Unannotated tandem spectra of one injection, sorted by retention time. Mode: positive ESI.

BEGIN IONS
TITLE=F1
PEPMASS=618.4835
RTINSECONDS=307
104.1068 5
124.9989 1
184.0714 3
498.1469 2
499.1498 2
500.1556 2
557.1626 8
558.1637 3
559.1707 17
616.1777 6
618.4835 100
END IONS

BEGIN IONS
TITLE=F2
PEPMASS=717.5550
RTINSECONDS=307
86.0963 1
146.9824 1
184.0726 39
474.4657 1
514.4590 15
557.1593 1
616.1774 9
617.1752 1
638.4550 8
658.1443 1
658.4421 1
685.4363 1
697.5318 1
699.5451 1
715.2545 1
717.5519 100
END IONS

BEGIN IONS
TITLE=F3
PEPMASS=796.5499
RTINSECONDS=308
184.0720 10
613.4787 8
613.5322 1
639.4572 1
698.5267 1
737.4712 14
778.5440 1
793.9821 1
796.5464 100
END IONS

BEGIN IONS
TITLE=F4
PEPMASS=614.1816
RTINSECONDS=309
203.1780 1
282.9904 1
335.1287 1
387.1902 2
496.1583 1
555.1678 13
555.3775 9
597.3756 1
614.1810 100
END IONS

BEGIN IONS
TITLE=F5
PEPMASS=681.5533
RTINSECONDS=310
124.9999 1
184.0728 5
468.4742 2
474.4668 2
492.4762 1
498.4845 17
621.3082 1
622.4778 36
679.3693 1
681.5512 100
END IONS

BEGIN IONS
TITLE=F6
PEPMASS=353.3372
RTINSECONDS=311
69.0712 100
74.0965 15
83.0903 5
285.2780 23
292.9843 5
END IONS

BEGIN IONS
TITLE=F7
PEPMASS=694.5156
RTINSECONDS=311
86.0967 1
184.0720 1
236.2389 1
252.2313 1
280.2633 3
419.2447 1
448.7821 3
474.4680 11
475.4673 3
492.4764 10
493.4791 2
579.5416 2
610.3906 1
624.4125 1
628.3996 2
635.9476 1
654.4155 3
664.9823 10
665.4825 5
692.2725 1
692.8035 1
694.5198 100
END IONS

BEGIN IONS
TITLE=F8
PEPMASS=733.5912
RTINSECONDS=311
124.9992 1
184.0731 44
264.2647 1
301.1383 1
455.3139 2
474.4699 2
475.4742 1
615.1799 2
616.1776 28
619.4174 1
638.1699 1
674.2280 6
675.5445 100
733.5814 59
END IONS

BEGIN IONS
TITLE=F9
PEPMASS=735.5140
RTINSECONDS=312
184.0731 13
444.2225 11
459.7745 6
460.2757 12
503.2956 7
514.4595 31
515.4560 5
515.4703 9
552.4765 14
616.1772 21
617.1787 67
638.4517 67
639.4562 13
654.4227 10
675.2318 14
675.9766 15
676.4764 17
677.5538 14
697.5275 100
698.5270 25
705.5103 58
706.0146 45
END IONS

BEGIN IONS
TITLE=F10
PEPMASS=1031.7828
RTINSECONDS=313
474.4695 1
492.4810 1
664.9835 2
694.5201 10
695.0214 5
697.5305 1
786.0536 2
786.5509 1
837.4854 2
1028.4706 1
1028.9531 1
1031.7896 100
END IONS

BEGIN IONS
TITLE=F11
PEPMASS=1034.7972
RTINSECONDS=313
514.4564 5
515.4609 1
616.1778 6
638.4543 19
639.4642 3
695.2729 2
697.5266 100
698.5302 21
1031.8035 1
1034.7966 39
END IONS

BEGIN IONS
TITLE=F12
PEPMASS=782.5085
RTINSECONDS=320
184.0724 84
219.1725 7
260.1631 5
346.1761 8
540.4723 3
541.4803 6
564.3436 7
599.4935 5
641.5184 7
665.4673 11
697.5258 3
700.4885 3
722.2216 4
723.4929 8
723.5371 8
724.5453 30
764.5601 3
782.5101 100
END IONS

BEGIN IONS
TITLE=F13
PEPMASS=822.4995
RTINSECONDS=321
184.0725 75
496.3432 3
586.3279 3
639.4936 28
724.5368 6
763.4871 36
804.5506 33
819.8928 4
822.5034 100
END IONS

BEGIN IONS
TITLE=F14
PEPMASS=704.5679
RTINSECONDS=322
124.9995 1
184.0727 33
185.0759 15
186.0775 12
187.0804 1
519.2026 1
686.5558 1
704.5698 100
END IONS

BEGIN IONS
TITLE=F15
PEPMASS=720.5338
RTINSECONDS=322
184.0730 4
185.0751 1
262.2503 1
280.2637 2
346.0183 1
461.7903 2
500.4810 10
501.4860 2
518.4933 9
519.4960 2
524.5055 1
616.1773 1
636.4253 1
650.4202 1
654.4202 1
680.4301 3
690.9968 8
691.4974 4
718.2224 1
718.7085 1
720.5344 100
END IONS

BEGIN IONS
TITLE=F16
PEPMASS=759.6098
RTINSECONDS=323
124.9990 2
184.0721 100
185.0744 7
219.1801 1
431.0964 2
576.4978 2
631.3246 1
683.5444 3
700.4904 3
701.5594 69
703.3845 3
724.5735 2
742.4431 3
END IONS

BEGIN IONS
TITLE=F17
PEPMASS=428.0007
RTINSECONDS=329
57.0734 12
95.0872 11
121.0985 8
122.1031 20
139.1109 8
149.0924 4
150.0987 4
164.0708 14
165.0881 14
175.1116 14
179.1424 5
185.1145 100
186.1181 25
289.8888 24
315.2536 6
379.3577 21
411.3867 36
END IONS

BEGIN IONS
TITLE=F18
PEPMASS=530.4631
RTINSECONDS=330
100.1131 2
151.0790 2
165.0875 2
167.0682 10
207.1015 3
221.1199 2
403.3647 2
413.3420 4
431.3516 100
470.3311 2
530.4576 35
END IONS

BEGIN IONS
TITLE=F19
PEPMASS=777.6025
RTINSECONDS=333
146.9812 3
184.0727 100
185.0755 10
186.0786 5
373.1043 3
572.4690 4
593.4555 3
594.4555 20
689.5571 2
690.5685 4
695.5677 6
711.5389 4
717.4496 4
718.4530 21
743.1947 4
759.5803 2
775.0858 2
END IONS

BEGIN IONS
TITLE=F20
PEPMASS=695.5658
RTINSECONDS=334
482.4942 1
506.4944 1
512.4988 14
580.5381 1
636.1622 2
636.4948 33
654.1693 1
695.5654 100
END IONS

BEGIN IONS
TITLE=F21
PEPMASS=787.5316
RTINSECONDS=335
86.0991 1
184.0721 14
185.0757 1
444.2163 3
503.2897 1
598.4879 1
601.5156 1
602.5220 6
604.4954 1
638.4188 1
646.4910 2
668.4340 3
711.5393 1
727.5015 2
728.4559 1
728.4861 2
778.5375 1
784.9903 1
787.5270 100
END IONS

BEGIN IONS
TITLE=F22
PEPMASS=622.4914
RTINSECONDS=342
104.1045 1
104.1121 1
124.9988 1
136.1191 1
166.0642 1
184.0730 10
184.0952 1
264.2660 1
337.2706 1
439.4240 2
509.1841 2
510.1871 4
604.4700 2
620.4809 1
620.5242 2
622.4826 100
END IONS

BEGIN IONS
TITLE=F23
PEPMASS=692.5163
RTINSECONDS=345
124.9991 1
184.0722 43
185.0755 3
186.0772 2
301.1392 1
413.2650 2
414.2682 3
482.3219 1
573.3509 1
577.5003 1
632.1726 4
633.1799 1
690.2773 1
692.5214 100
END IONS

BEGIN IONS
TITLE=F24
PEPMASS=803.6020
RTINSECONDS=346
146.9812 7
184.0728 25
219.1735 5
220.1772 4
598.4916 9
619.4693 17
620.4728 95
743.4630 10
744.4664 100
800.9553 5
END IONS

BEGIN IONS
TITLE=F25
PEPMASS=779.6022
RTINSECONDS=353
86.0953 2
124.9981 2
146.9807 3
184.0722 100
185.0746 1
574.4879 2
574.5102 1
595.4725 3
596.4717 17
719.4406 1
719.4713 5
720.4639 24
761.6000 2
778.0905 1
779.6048 99
END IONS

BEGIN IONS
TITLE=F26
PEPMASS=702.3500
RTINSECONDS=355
124.9997 2
184.0737 100
185.0755 6
561.4995 1
685.5684 7
END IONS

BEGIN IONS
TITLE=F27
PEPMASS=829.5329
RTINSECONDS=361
86.0965 3
146.9809 6
184.0725 10
624.5071 8
645.4836 17
646.4886 99
769.4772 11
770.4818 100
END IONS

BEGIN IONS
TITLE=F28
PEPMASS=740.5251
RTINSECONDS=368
184.0722 14
599.5018 100
681.4979 1
740.5323 100
END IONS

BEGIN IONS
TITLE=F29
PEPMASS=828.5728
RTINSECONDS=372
146.9813 4
184.0723 2
623.5018 10
645.4847 90
769.4777 100
825.8803 3
END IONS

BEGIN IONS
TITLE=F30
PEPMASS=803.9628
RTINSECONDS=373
86.0974 2
146.9820 6
184.0732 31
185.0756 4
313.2741 3
441.2367 1
478.3272 1
489.2348 1
579.5341 3
599.5068 8
619.4846 1
621.4863 100
745.4789 94
782.5723 2
783.5779 4
801.9542 3
END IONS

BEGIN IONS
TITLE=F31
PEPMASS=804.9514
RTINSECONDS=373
86.0980 3
146.9816 11
184.0728 93
185.0739 3
313.2734 6
489.2393 4
490.2423 3
549.3143 3
579.5373 4
580.5392 3
599.5065 13
600.5105 8
621.4873 98
622.4898 83
645.4750 3
717.5889 4
745.4786 80
746.4820 100
780.5522 3
782.5722 9
802.9567 3
803.0141 6
END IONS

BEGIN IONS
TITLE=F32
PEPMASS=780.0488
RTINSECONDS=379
86.0961 2
146.9807 13
184.0721 22
465.2366 3
478.3267 1
524.3086 1
575.5027 22
597.4846 83
623.5049 2
721.4767 100
758.5693 4
759.5712 6
760.5720 3
778.0441 4
780.0461 2
END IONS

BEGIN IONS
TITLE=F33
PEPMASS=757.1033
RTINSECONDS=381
124.9993 3
184.0724 100
185.0752 9
755.1172 2
END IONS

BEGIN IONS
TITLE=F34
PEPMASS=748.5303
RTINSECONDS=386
117.0700 1
119.0860 1
131.0850 1
145.1004 1
159.1163 1
184.0733 25
185.0762 7
186.0777 3
201.1644 1
292.3008 1
305.2841 1
359.2584 38
361.2738 13
385.2743 1
388.2608 7
390.2770 23
464.3122 1
482.2674 2
484.2783 1
607.5084 12
730.5140 2
748.5319 100
END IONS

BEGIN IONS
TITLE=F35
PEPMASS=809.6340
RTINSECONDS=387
86.0976 2
124.9999 6
184.0728 100
185.0755 37
523.3577 1
806.9811 8
END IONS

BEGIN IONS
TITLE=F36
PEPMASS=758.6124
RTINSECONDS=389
86.0980 4
125.0003 7
184.0731 100
184.7905 1
184.9573 4
478.3299 1
496.3409 4
502.3297 2
575.5036 1
756.1301 9
END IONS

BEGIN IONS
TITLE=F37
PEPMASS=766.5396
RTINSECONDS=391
184.0729 10
339.2899 11
581.5410 1
625.5198 100
766.5453 64
END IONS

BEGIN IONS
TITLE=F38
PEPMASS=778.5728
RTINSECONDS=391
184.0724 17
327.2906 1
339.2890 2
526.3281 1
579.5352 6
593.5495 2
625.5175 3
637.5186 39
778.5656 100
END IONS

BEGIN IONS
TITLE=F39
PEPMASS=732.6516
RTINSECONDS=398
86.0978 2
125.0001 4
184.0734 100
185.0764 32
714.5993 6
730.2496 3
END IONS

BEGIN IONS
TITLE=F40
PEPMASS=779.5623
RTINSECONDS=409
184.0732 4
445.2715 2
478.2672 1
478.3279 13
479.3326 2
491.3021 1
504.3439 15
505.3462 3
510.3159 1
523.3267 1
577.5194 6
578.5197 1
596.5399 13
636.5438 1
638.4305 3
638.5532 2
651.4413 4
651.9398 2
666.2845 2
720.5317 23
739.4574 4
779.5588 100
END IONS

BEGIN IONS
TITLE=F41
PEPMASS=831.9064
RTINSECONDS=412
86.0969 2
146.9812 5
184.0728 39
185.0747 3
186.0767 2
341.3052 2
489.2390 3
506.3578 1
627.5392 7
648.5685 11
649.5162 96
771.0195 2
772.5600 14
773.5093 100
773.5656 2
773.5870 1
810.6046 3
811.6001 3
813.6816 1
829.8835 2
829.9105 2
END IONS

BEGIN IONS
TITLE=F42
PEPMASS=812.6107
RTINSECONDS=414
86.0976 1
125.0001 2
184.0730 34
185.0757 18
186.0776 10
525.3747 1
526.3779 1
809.9931 3
812.6068 100
END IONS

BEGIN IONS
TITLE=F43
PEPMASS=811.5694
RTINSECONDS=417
86.0974 3
124.9998 7
184.0728 100
185.0750 40
524.3718 2
525.3746 3
808.9924 13
END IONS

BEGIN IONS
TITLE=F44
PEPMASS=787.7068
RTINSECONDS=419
86.0978 4
125.0001 8
184.0728 100
184.7907 2
184.9570 7
185.0749 33
524.3715 2
525.3749 3
604.5383 2
785.0722 13
END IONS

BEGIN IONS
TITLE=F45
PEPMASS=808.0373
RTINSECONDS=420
86.0974 2
146.9813 10
184.0729 32
465.2382 2
524.3122 1
603.5347 19
625.5165 77
749.5102 100
786.6017 2
787.6078 2
805.9810 5
END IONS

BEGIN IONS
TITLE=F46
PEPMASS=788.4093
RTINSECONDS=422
86.0975 2
124.9998 5
184.0731 100
185.0759 55
186.0777 27
525.3750 2
526.3779 2
786.0664 10
END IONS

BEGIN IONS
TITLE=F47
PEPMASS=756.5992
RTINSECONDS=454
184.0721 100
185.0755 5
236.2359 3
363.2865 24
364.2915 50
365.2944 35
392.2916 16
393.2943 23
393.3293 4
394.2979 10
483.3687 13
565.5195 5
573.4802 10
615.5679 89
697.4763 9
697.5055 23
721.5875 4
739.6038 6
754.1481 10
END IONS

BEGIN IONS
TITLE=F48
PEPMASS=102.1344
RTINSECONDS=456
57.0720 4
58.0677 16
60.0462 100
60.0827 82
61.0770 1
72.0810 5
74.0969 9
END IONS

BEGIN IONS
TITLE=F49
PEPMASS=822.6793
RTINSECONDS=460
184.0733 28
638.5853 9
639.5901 52
762.5798 8
763.5835 100
819.9988 3
END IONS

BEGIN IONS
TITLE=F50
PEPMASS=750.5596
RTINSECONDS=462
88.0776 1
88.1123 14
184.0729 6
185.0756 2
361.2787 1
369.3513 1
387.2835 1
390.2722 1
575.4960 1
609.5228 1
641.5188 4
748.1608 1
748.2225 1
750.5583 100
END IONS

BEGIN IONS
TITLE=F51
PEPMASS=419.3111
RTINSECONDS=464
71.0951 1
85.1026 1
86.0978 1
118.9178 2
127.1502 1
149.0210 11
155.0063 1
162.9460 19
180.9587 5
184.0696 2
222.0192 5
240.0244 1
262.2556 13
263.2538 3
404.3003 3
410.3064 16
410.8082 5
419.3105 100
END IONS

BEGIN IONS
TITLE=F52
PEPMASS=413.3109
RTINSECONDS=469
86.0957 2
118.9198 11
136.9327 1
162.9457 26
166.0659 1
171.0053 2
180.9534 3
184.0731 3
222.0214 5
240.0271 9
264.2694 21
281.1943 2
281.6891 2
301.1389 7
404.3092 29
404.8075 16
413.3106 100
END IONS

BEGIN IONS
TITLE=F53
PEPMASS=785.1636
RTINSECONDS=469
184.0724 100
185.0753 4
602.5159 1
605.6075 2
767.6514 3
767.6850 3
END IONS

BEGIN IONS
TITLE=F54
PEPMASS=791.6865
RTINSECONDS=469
125.0001 1
184.0729 23
185.0762 10
186.0777 10
187.0800 2
606.5510 1
773.6706 1
789.0928 1
791.6825 100
END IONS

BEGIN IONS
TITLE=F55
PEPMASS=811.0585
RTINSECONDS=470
86.0975 2
124.9993 2
146.9815 2
184.0729 100
185.0761 4
264.2672 2
587.6013 1
612.6050 2
626.5848 18
627.5889 34
628.5356 2
628.5917 23
750.5790 14
751.5818 52
752.5250 2
752.5844 59
776.5923 3
787.6660 6
792.6771 2
793.6703 7
809.0408 2
809.0709 1
END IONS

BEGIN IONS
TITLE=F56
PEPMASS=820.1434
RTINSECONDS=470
184.0723 4
264.2688 1
586.5928 1
587.5966 1
604.6023 2
605.6055 2
612.6069 2
613.6118 2
630.6204 1
631.6220 2
636.6239 1
637.6315 1
760.6152 1
761.0729 1
761.5577 1
761.6257 3
767.5494 1
790.1158 1
790.6174 5
791.1190 3
817.4885 1
820.1533 100
END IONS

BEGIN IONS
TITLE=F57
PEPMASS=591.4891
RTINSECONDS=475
57.0345 1
71.0903 1
149.0235 3
573.5612 1
591.4967 100
END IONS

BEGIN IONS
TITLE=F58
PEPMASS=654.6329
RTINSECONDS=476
60.0454 1
250.2516 1
264.2677 9
265.2495 1
282.2765 9
300.2884 2
318.3044 4
354.3719 4
581.2423 2
618.6241 10
636.6279 46
654.6418 100
END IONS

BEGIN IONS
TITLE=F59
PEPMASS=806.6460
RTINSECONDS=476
184.0730 13
264.2705 1
361.2737 4
387.2885 6
415.3201 1
420.3240 3
446.3413 4
586.5952 1
604.6095 1
623.5040 2
665.5865 2
747.4930 2
748.6424 1
766.5342 1
777.1058 1
777.6039 1
788.5908 1
806.6483 100
END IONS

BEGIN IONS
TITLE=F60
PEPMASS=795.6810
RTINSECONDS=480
184.0723 22
262.2498 1
263.2570 1
264.2672 1
313.2680 2
339.2850 1
577.5119 3
590.5739 1
612.5687 9
612.6169 3
615.6207 1
736.5616 16
736.6100 7
795.6740 100
END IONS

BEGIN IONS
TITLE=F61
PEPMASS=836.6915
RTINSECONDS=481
184.0720 2
652.5973 14
653.6025 51
776.5911 14
777.5959 100
833.9744 3
END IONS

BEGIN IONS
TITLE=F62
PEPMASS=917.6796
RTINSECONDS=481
104.1070 2
184.0742 4
185.0730 1
652.5988 7
678.6109 1
754.5490 1
776.5963 17
802.6093 4
835.6661 71
914.8066 1
917.6746 100
END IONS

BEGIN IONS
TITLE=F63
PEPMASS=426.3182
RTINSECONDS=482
67.0540 1
86.0944 1
118.9188 3
136.9296 1
162.9460 22
180.9576 4
184.0715 3
222.0188 4
240.0299 3
258.0422 1
262.2515 11
263.2550 2
264.2666 4
295.2046 2
308.2123 1
344.9844 1
376.3907 1
387.7782 2
411.3225 1
417.3150 19
417.8150 8
426.3196 100
END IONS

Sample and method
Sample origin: Homo sapiens
Preparation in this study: Serum lipid extraction.
Study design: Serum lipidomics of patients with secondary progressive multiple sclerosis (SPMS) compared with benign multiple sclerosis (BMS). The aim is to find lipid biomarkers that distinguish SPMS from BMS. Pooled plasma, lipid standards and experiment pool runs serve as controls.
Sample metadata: material: serum; method: LC-QTOF positive mode; clinical group: secondary progressive multiple sclerosis
Title: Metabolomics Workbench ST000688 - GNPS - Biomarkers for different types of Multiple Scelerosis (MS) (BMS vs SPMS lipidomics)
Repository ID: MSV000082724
